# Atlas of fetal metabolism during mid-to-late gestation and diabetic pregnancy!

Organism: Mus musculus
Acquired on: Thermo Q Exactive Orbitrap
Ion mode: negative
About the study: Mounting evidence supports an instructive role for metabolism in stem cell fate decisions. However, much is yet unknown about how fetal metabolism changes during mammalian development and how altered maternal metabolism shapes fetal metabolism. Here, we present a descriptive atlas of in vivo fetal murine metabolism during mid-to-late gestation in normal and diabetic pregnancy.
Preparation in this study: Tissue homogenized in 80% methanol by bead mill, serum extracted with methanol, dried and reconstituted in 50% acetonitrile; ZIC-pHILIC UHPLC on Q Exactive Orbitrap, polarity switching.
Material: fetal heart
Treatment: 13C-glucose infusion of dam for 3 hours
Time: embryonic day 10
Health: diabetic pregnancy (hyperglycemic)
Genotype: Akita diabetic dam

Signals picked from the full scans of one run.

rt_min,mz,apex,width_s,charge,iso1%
7.90,182.9782,3.3e4,16,-,-
7.90,249.0604,2.8e4,25,-,-
7.90,172.9565,2.4e4,58,-,-
7.90,319.0928,2.2e4,13,-,-
7.90,213.0392,2.1e4,19,-,-
7.96,122.9836,4.2e5,19,-,-
7.96,152.0102,2.5e5,19,-,-
7.96,258.0373,2.4e5,16,1,25
7.96,74.0232,2.2e5,22,-,-
7.96,225.0632,2.1e5,19,-,-
7.96,331.1170,1.9e5,19,1,29
7.96,168.0415,1.9e5,19,-,-
7.96,189.0390,1.7e5,51,-,-
7.96,112.0388,1.4e5,25,-,-
7.96,146.0923,1.4e5,13,-,-
7.96,427.1232,1.3e5,19,-,-
7.96,280.0345,1.0e5,19,-,-
7.96,186.0392,9.5e4,41,-,-
7.96,228.0630,9.4e4,19,-,-
7.96,200.0678,8.9e4,19,-,-
7.96,441.1024,8.3e4,16,-,-
7.96,95.9602,8.1e4,19,-,-
7.96,182.9712,7.8e4,281,-,-
7.96,317.0863,7.4e4,22,-,-
7.96,200.0550,7.1e4,35,-,-
7.96,188.9611,6.5e4,19,-,-
7.96,659.2289,6.1e4,13,-,-
7.96,476.1627,6.1e4,13,1,51
7.96,351.0921,5.7e4,22,-,-
7.96,98.9723,5.7e4,16,-,-
7.96,190.0344,5.6e4,38,-,-
7.96,199.0234,5.6e4,41,-,-
7.96,661.2350,5.5e4,13,-,-
7.96,365.1230,4.8e4,16,-,-
7.96,148.0033,4.2e4,29,-,-
7.96,169.0294,4.0e4,28,-,-
7.96,478.1695,3.9e4,13,-,-
7.96,139.0054,3.7e4,54,-,-
7.96,498.1447,3.4e4,19,-,-
7.96,226.0471,3.4e4,16,-,-
7.96,170.0193,3.0e4,22,-,-
7.96,221.0192,3.0e4,32,-,-
7.96,169.0127,2.9e4,16,-,-
7.96,229.0344,2.9e4,29,-,-
7.96,72.0075,2.9e4,16,-,-
7.96,266.0401,2.8e4,19,-,-
7.96,238.0342,2.0e4,26,-,-
8.01,294.0502,1.9e5,16,-,-
8.01,146.0264,1.9e5,13,-,-
8.01,297.0814,1.7e5,19,-,-
8.01,272.0531,7.1e4,16,-,-
8.01,145.9970,6.3e4,22,-,-
8.01,219.0496,5.3e4,41,-,-
8.01,283.1038,5.1e4,22,-,-
8.01,244.1009,4.8e4,22,-,-
8.01,280.0192,4.4e4,16,-,-
8.01,127.0021,3.5e4,22,-,-
8.01,173.0914,3.4e4,13,-,-
8.01,242.0658,3.3e4,13,-,-
8.01,272.0879,3.2e4,32,-,-
8.01,184.0237,3.2e4,16,-,-
8.01,337.1270,2.7e4,22,-,-
8.07,211.0234,3.4e5,19,-,-
8.07,343.1253,1.6e5,19,-,-
8.07,334.1242,1.2e5,19,-,-
8.07,174.0641,1.1e5,19,-,-
8.07,173.9783,5.6e4,16,-,-
8.07,213.0155,5.6e4,19,-,-
8.07,174.0464,5.4e4,32,-,-
8.07,123.9005,4.4e4,149,-,-
8.07,180.9507,4.3e4,32,-,-
8.07,251.0761,3.8e4,16,-,-
8.07,127.0385,3.5e4,44,-,-
8.07,327.0920,3.1e4,19,-,-
8.07,156.0650,2.8e4,86,-,-
8.07,244.0220,2.6e4,13,-,-
8.07,174.0530,2.4e4,16,-,-
8.07,134.0525,2.2e4,13,-,-
8.07,322.0715,2.2e4,13,-,-
8.12,130.0494,3.2e5,19,1,8
8.12,166.0276,2.0e5,19,-,-
8.12,114.0180,1.6e5,19,-,-
8.12,315.0946,1.3e5,16,1,32
8.12,178.0529,9.2e4,19,-,-
8.12,196.0237,8.9e4,61,-,-
8.12,321.0863,8.0e4,25,-,-
8.12,301.0639,7.5e4,13,-,-
8.12,152.0337,7.4e4,145,-,-
8.12,116.0054,6.1e4,19,-,-
8.12,131.0810,5.8e4,19,-,-
8.12,175.0364,5.8e4,19,-,-
8.12,182.9960,3.9e4,13,-,-
8.12,89.0423,3.6e4,16,-,-
8.12,218.9815,3.0e4,13,-,-
8.12,357.1032,2.7e4,29,-,-
8.12,213.0767,1.9e4,45,-,-
8.17,287.0485,7.4e4,13,-,-
8.17,182.0417,7.3e4,19,-,-
8.17,243.0974,6.9e4,19,-,-
8.17,247.0383,5.2e4,16,-,-
8.17,211.0342,4.8e4,35,-,-
8.17,204.0037,4.5e4,32,-,-
8.17,337.0766,3.8e4,16,-,-
8.17,133.0155,3.4e4,16,-,-
8.17,211.0001,3.1e4,13,-,-
8.17,147.0072,3.0e4,26,-,-
8.17,218.0294,2.8e4,35,-,-
8.17,234.0030,2.5e4,58,-,-
8.17,236.0763,2.3e4,19,-,-
8.17,374.0844,2.1e4,13,-,-
8.17,153.0290,1.8e4,16,-,-
8.22,206.0080,1.4e5,22,-,-
8.22,300.0477,1.2e5,22,1,20
8.22,154.0105,1.0e5,19,-,-
8.22,182.9550,7.7e4,54,-,-
8.22,193.0126,7.7e4,39,-,-
8.22,168.0290,7.3e4,22,-,-
8.22,132.0130,6.1e4,19,-,-
8.22,235.0446,5.0e4,48,-,-
8.22,242.0423,4.3e4,16,-,-
8.22,343.1162,3.1e4,13,-,-
8.22,232.0350,2.6e4,26,-,-
8.22,279.2511,1.6e4,42,-,-
8.28,184.0350,1.0e5,19,-,-
8.28,191.0090,8.5e4,26,-,-
8.28,264.0398,8.1e4,16,-,-
8.28,137.0228,7.8e4,29,-,-
8.28,235.9930,7.2e4,16,-,-
8.28,366.0659,5.9e4,16,-,-
8.28,172.0236,5.3e4,45,-,-
8.28,184.9665,4.8e4,32,-,-
8.28,214.0106,4.7e4,13,-,-
8.28,384.0767,3.8e4,16,-,-
8.28,323.0606,3.1e4,13,-,-
8.28,162.0392,3.0e4,35,-,-
8.28,208.0452,2.2e4,32,-,-
8.28,240.0136,1.9e4,13,-,-
8.28,390.9800,1.8e4,16,-,-
8.28,249.1484,1.7e4,45,-,-
8.33,274.1035,3.4e5,19,1,12
8.33,174.0149,3.2e5,19,-,-
8.33,190.0131,2.1e5,19,-,-
8.33,304.0597,1.7e5,19,1,12
8.33,165.0389,1.6e5,32,-,-
8.33,158.9504,1.3e5,23,-,-
8.33,252.9872,1.2e5,16,-,-
8.33,292.0614,9.8e4,19,-,-
8.33,386.0414,9.7e4,16,-,-
8.33,184.9371,8.4e4,16,-,-
8.33,260.0226,7.7e4,23,-,-
8.33,182.9907,7.5e4,84,-,-
8.33,487.0975,7.0e4,16,-,-
8.33,154.0241,6.6e4,23,-,-
8.33,496.0857,6.0e4,13,-,-
8.33,558.0617,5.9e4,19,-,-
8.33,280.1027,5.7e4,19,-,-
8.33,423.0895,5.4e4,16,-,-
8.33,191.0472,4.8e4,23,-,-
8.33,83.0123,4.6e4,29,-,-
8.33,224.0225,4.1e4,16,-,-
8.33,190.9908,3.7e4,29,-,-
8.33,149.0324,3.6e4,36,-,-
8.33,364.0617,3.2e4,13,-,-
8.33,192.9867,3.2e4,13,-,-
8.33,147.0217,3.0e4,26,-,-
8.33,308.0975,2.8e4,13,-,-
8.33,533.1333,2.5e4,16,-,-
8.33,256.0218,2.5e4,20,-,-
8.33,236.9283,2.3e4,13,-,-
8.33,82.0395,2.3e4,13,-,-
8.33,74.9923,1.9e4,29,-,-
8.33,178.9499,1.8e4,13,-,-
8.39,383.0453,3.4e5,23,1,17
8.39,162.9552,3.2e5,16,-,-
8.39,87.0072,3.1e5,35,-,-
8.39,363.0322,1.6e5,20,-,-
8.39,381.0426,1.3e5,20,-,-
8.39,429.0562,1.3e5,20,-,-
8.39,222.9221,1.0e5,13,-,-
8.39,207.0497,7.8e4,26,-,-
8.39,314.9567,6.3e4,16,-,-
8.39,187.0134,6.1e4,80,-,-
8.39,203.0659,5.5e4,23,-,-
8.39,102.9551,4.9e4,20,-,-
8.39,366.0418,4.4e4,16,-,-
8.39,294.9823,3.7e4,16,-,-
8.39,337.0401,3.5e4,20,-,-
8.39,409.0415,3.4e4,16,-,-
8.39,202.0341,3.4e4,35,-,-
8.39,255.9974,3.4e4,13,-,-
8.39,427.0517,3.2e4,13,-,-
8.39,236.0430,3.2e4,23,-,-
8.39,112.9976,2.9e4,29,-,-
8.39,347.9994,2.7e4,16,-,-
8.39,80.9811,2.6e4,13,-,-
8.39,551.1441,2.2e4,13,-,-
8.44,85.0279,1.5e5,39,-,-
8.44,405.0087,9.1e4,17,-,-
8.44,292.0085,7.2e4,17,-,-
8.44,217.0340,7.0e4,45,-,-
